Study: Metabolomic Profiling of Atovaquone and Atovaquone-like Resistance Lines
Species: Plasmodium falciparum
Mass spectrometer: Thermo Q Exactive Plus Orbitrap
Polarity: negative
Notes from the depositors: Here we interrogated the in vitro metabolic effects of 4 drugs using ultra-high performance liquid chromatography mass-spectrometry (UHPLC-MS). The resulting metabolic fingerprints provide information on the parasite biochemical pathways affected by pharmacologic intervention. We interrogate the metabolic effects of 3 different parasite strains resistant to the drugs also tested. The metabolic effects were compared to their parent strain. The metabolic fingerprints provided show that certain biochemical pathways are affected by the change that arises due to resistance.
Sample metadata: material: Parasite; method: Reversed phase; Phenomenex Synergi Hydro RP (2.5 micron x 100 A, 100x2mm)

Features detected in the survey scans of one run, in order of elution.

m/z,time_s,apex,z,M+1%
238.994,54,2.6e5,1,8
362.982,54,2.1e5,-,-
485.003,54,1.7e5,1,16
381.010,54,1.3e5,1,17
567.006,54,1.2e5,1,14
209.004,54,1.2e5,-,-
373.011,54,9.5e4,-,-
158.989,54,8.5e4,-,-
463.013,54,8.2e4,-,-
173.104,54,5.5e4,-,-
172.031,54,4.9e4,-,-
731.013,54,4.7e4,-,-
169.048,55,2.8e5,-,-
282.958,55,1.1e5,-,-
282.976,55,8.2e4,-,-
296.953,55,6.1e4,-,-
193.023,56,5.5e4,-,-
154.062,56,4.8e4,-,-
111.020,56,2.8e5,-,-
141.034,56,8.5e4,-,-
141.001,56,4.9e4,-,-
231.946,57,8.9e4,-,-
134.866,59,9.8e4,-,-
191.073,59,5.3e4,-,-
112.999,60,8.1e4,-,-
232.045,62,5.8e4,-,-
233.976,68,7.6e4,-,-
254.959,68,7.1e4,-,-
216.928,68,6.2e4,-,-
136.862,68,5.9e4,-,-
210.910,68,1.2e5,-,-
390.965,68,6.1e4,-,-
170.024,68,4.6e4,-,-
194.946,75,1.2e5,-,-
263.994,75,5.9e4,-,-
156.925,77,8.4e4,-,-
145.062,77,6.4e4,-,-
291.989,77,5.4e4,-,-
181.010,81,1.4e5,-,-
166.037,81,5.8e4,-,-
244.898,89,1.3e5,-,-
186.866,89,5.7e4,-,-
184.886,90,2.1e5,-,-
164.836,90,1.3e5,-,-
186.883,90,1.3e5,-,-
220.853,90,1.2e5,-,-
138.860,90,1.1e5,-,-
222.850,90,9.5e4,-,-
290.934,90,8.6e4,-,-
156.912,90,6.5e4,-,-
168.914,90,5.6e4,-,-
241.968,90,5.5e4,-,-
230.980,90,2.1e5,-,-
246.895,90,4.9e4,-,-
243.062,95,8.4e4,-,-
279.039,95,5.2e4,-,-
170.046,104,5.9e4,-,-
136.863,122,3.1e5,-,-
92.928,136,2.3e5,-,-
94.925,136,1.6e5,-,-
132.946,136,1.1e5,-,-
214.897,142,4.6e4,-,-
136.862,145,5.9e4,-,-
146.046,153,1.8e5,-,-
180.067,160,7.8e4,-,-
125.036,160,5.0e4,-,-
136.863,161,3.1e5,-,-
91.028,164,5.6e4,-,-
178.920,170,1.5e5,-,-
187.001,170,1.1e5,-,-
180.917,170,5.1e4,-,-
222.969,170,5.1e4,-,-
104.035,170,2.2e5,-,-
148.980,170,1.8e5,-,-
137.036,170,1.7e5,-,-
118.051,170,8.8e4,-,-
243.000,175,1.4e5,1,10
218.956,175,9.5e4,-,-
136.863,178,3.0e5,-,-
161.994,178,5.9e4,-,-
172.031,191,6.9e4,-,-
129.039,195,6.4e4,-,-
158.119,200,2.9e5,-,-
162.957,200,4.7e4,-,-
185.994,201,5.0e4,-,-
116.035,203,6.5e4,-,-
247.013,209,2.0e5,-,-
88.040,213,6.0e4,-,-
253.030,218,1.2e5,-,-
123.045,218,6.5e4,-,-
210.038,218,6.3e4,-,-
142.087,218,5.0e4,-,-
132.030,219,2.8e5,-,-
114.056,219,2.1e5,-,-
186.038,219,1.0e5,-,-
131.083,219,7.9e4,-,-
169.012,219,5.7e4,-,-
150.042,219,5.5e4,-,-
154.062,219,5.4e4,-,-
165.041,219,5.2e4,-,-
96.960,220,2.3e5,-,-
198.041,235,8.6e4,-,-
204.965,239,6.3e4,-,-
329.017,239,5.5e4,-,-
156.028,241,4.9e4,-,-
134.866,278,1.5e5,-,-
119.035,288,7.4e4,-,-
240.122,289,5.5e4,-,-
134.866,313,9.7e4,-,-
272.089,322,7.1e4,-,-
195.051,329,6.3e4,-,-
157.012,332,1.3e5,-,-
381.009,332,8.0e4,-,-
282.084,339,5.7e4,-,-
105.019,341,5.2e4,-,-
207.967,355,6.5e4,-,-
129.092,361,2.8e5,-,-
117.929,361,1.0e5,-,-
183.005,361,6.3e4,-,-
114.934,370,4.7e4,-,-
208.983,376,1.2e5,-,-
254.959,376,1.8e5,-,-
140.977,376,8.3e4,-,-
164.957,376,5.7e4,-,-
260.975,378,1.6e5,-,-
210.910,378,1.4e5,-,-
216.928,378,2.7e5,-,-
176.936,378,1.5e5,-,-
156.925,378,1.3e5,-,-
132.946,379,1.3e5,-,-
212.910,379,4.7e4,-,-
88.004,384,2.9e5,-,-
140.986,385,5.7e4,-,-
145.962,386,5.2e4,-,-
160.842,386,2.0e5,-,-
92.928,386,1.3e5,-,-
164.836,386,7.8e4,-,-
184.886,386,5.7e4,-,-
94.925,387,8.1e4,-,-
168.914,387,5.1e4,-,-
119.035,395,1.0e5,-,-
249.978,400,2.1e5,-,-
192.958,405,3.0e5,-,-
308.099,405,3.0e5,1,11
119.035,405,1.4e5,-,-
152.064,405,1.2e5,-,-
213.006,405,1.0e5,-,-
263.994,405,1.0e5,-,-
194.956,405,9.0e4,-,-
151.040,405,8.9e4,-,-
274.961,405,7.5e4,-,-
274.202,405,5.2e4,-,-
219.007,405,4.8e4,-,-
231.978,405,1.1e5,-,-
324.182,408,5.8e4,1,25
264.160,409,2.0e5,1,16
291.989,412,1.4e5,-,-
154.996,412,6.0e4,-,-
183.005,413,1.2e5,-,-
101.061,413,1.1e5,-,-
140.995,413,4.8e4,-,-
212.056,413,6.5e4,-,-
274.104,415,4.7e4,-,-
184.061,415,7.0e4,-,-
362.255,416,5.9e4,-,-
259.039,418,2.2e5,1,11
188.129,418,1.6e5,1,11
295.016,418,7.0e4,-,-
88.004,418,2.9e5,-,-
170.007,418,1.8e5,-,-
239.970,418,1.2e5,-,-
154.051,418,6.3e4,-,-
241.968,418,6.2e4,-,-
152.035,418,6.0e4,-,-
245.993,418,5.9e4,-,-
145.962,418,5.2e4,-,-
138.988,418,5.2e4,-,-
229.192,420,5.0e4,-,-
110.976,421,8.9e4,-,-
102.056,421,5.1e4,-,-
303.234,422,1.2e5,-,-
280.185,422,6.8e4,-,-
145.025,422,5.0e4,-,-
218.103,423,1.3e5,-,-
194.946,423,2.8e5,-,-
137.987,423,2.7e5,-,-
191.073,423,2.3e5,-,-
115.076,423,2.3e5,-,-
88.048,423,2.0e5,-,-
216.928,423,1.3e5,-,-
140.977,423,8.7e4,-,-
176.936,423,5.6e4,-,-
144.103,423,5.2e4,-,-
190.077,423,5.0e4,-,-
285.255,424,1.9e5,1,16
290.214,424,8.6e4,-,-
221.103,424,7.2e4,-,-
262.129,424,5.4e4,-,-
189.057,425,1.7e5,-,-
376.270,425,6.0e4,-,-
